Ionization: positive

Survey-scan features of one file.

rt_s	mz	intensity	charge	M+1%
1012	555.580	1.9e1	-	-
1012	760.739	1.9e1	-	-
1012	754.713	1.4e1	-	-
1012	550.188	1.3e1	-	-
1012	171.152	1.1e1	-	-
1012	167.035	1.1e1	-	-
1012	535.501	4.0e1	-	-
1012	628.565	3.7e1	-	-
1012	591.562	3.5e1	-	-
1012	905.757	3.5e1	-	-
1012	586.523	2.9e1	-	-
1012	639.663	2.7e1	-	-
1012	696.647	2.7e1	-	-
1012	627.559	2.6e1	-	-
1012	711.657	2.4e1	-	-
1012	764.546	2.4e1	-	-
1012	691.506	2.0e1	-	-
1012	503.426	1.7e1	-	-
1012	228.204	1.2e1	-	-
1013	112.092	2.3e1	-	-
1013	900.792	2.3e1	-	-
1013	399.309	2.1e1	-	-
1013	512.520	2.1e1	-	-
1013	136.025	1.4e1	-	-
1013	568.577	4.8e1	-	-
1013	562.529	4.0e1	-	-
1013	575.525	3.1e1	-	-
1013	585.507	2.4e1	-	-
1013	685.442	2.0e1	-	-
1013	758.686	1.6e1	-	-
1013	261.134	1.5e1	-	-
1013	528.557	1.3e1	-	-
1014	655.593	3.0e1	-	-
1014	703.692	2.3e1	-	-
1014	906.749	2.2e1	-	-
1014	562.541	4.8e1	-	-
1014	393.307	4.5e1	-	-
1014	576.541	4.1e1	-	-
1014	672.628	3.8e1	-	-
1014	445.318	2.9e1	-	-
1014	701.652	2.7e1	-	-
1014	561.509	2.6e1	-	-
1014	510.508	2.5e1	-	-
1014	544.474	2.2e1	-	-
1014	518.459	1.6e1	-	-
1015	635.636	4.5e1	-	-
1015	581.580	4.4e1	-	-
1015	657.603	3.3e1	-	-
1015	724.697	2.7e1	-	-
1015	571.490	2.5e1	-	-
1015	602.557	4.6e1	-	-
1015	149.028	3.6e1	-	-
1015	691.665	2.9e1	-	-
1015	669.604	2.9e1	-	-
1015	710.675	2.8e1	-	-
1015	533.481	2.4e1	-	-
1015	547.490	2.1e1	-	-
1015	464.410	1.7e1	-	-
1015	901.796	1.4e1	-	-
1016	590.564	5.2e1	-	-
1016	651.650	4.5e1	-	-
1016	659.617	4.2e1	-	-
1016	524.512	3.7e1	-	-
1016	574.529	3.6e1	-	-
1016	682.653	3.3e1	-	-
1016	746.707	2.6e1	-	-
1016	714.679	2.5e1	-	-
1016	764.522	1.8e1	-	-
1016	528.424	1.8e1	-	-
1016	763.739	1.3e1	-	-
1016	538.532	5.0e1	-	-
1016	661.634	4.1e1	-	-
1016	704.685	3.6e1	-	-
1016	702.665	3.6e1	-	-
1016	565.550	3.4e1	-	-
1016	534.505	3.4e1	-	-
1016	553.544	3.2e1	-	-
1016	587.518	2.9e1	-	-
1016	641.569	2.4e1	-	-
1016	597.508	2.1e1	-	-
1016	279.164	1.0e1	-	-
1017	644.612	4.1e1	-	-
1017	565.539	4.0e1	-	-
1017	563.530	4.0e1	-	-
1017	385.303	3.5e1	-	-
1017	615.558	3.3e1	-	-
1017	643.582	3.2e1	-	-
1017	740.707	2.5e1	-	-
1017	709.654	2.5e1	-	-
1017	719.686	2.3e1	-	-
1017	217.108	2.2e1	-	-
1017	525.527	2.2e1	-	-
1017	112.087	1.7e1	-	-
1017	102.093	1.4e1	-	-
1017	753.722	1.3e1	-	-
1017	674.647	4.8e1	-	-
1017	692.685	4.2e1	-	-
1017	521.482	2.7e1	-	-
1017	506.465	2.5e1	-	-
1017	556.581	2.5e1	-	-
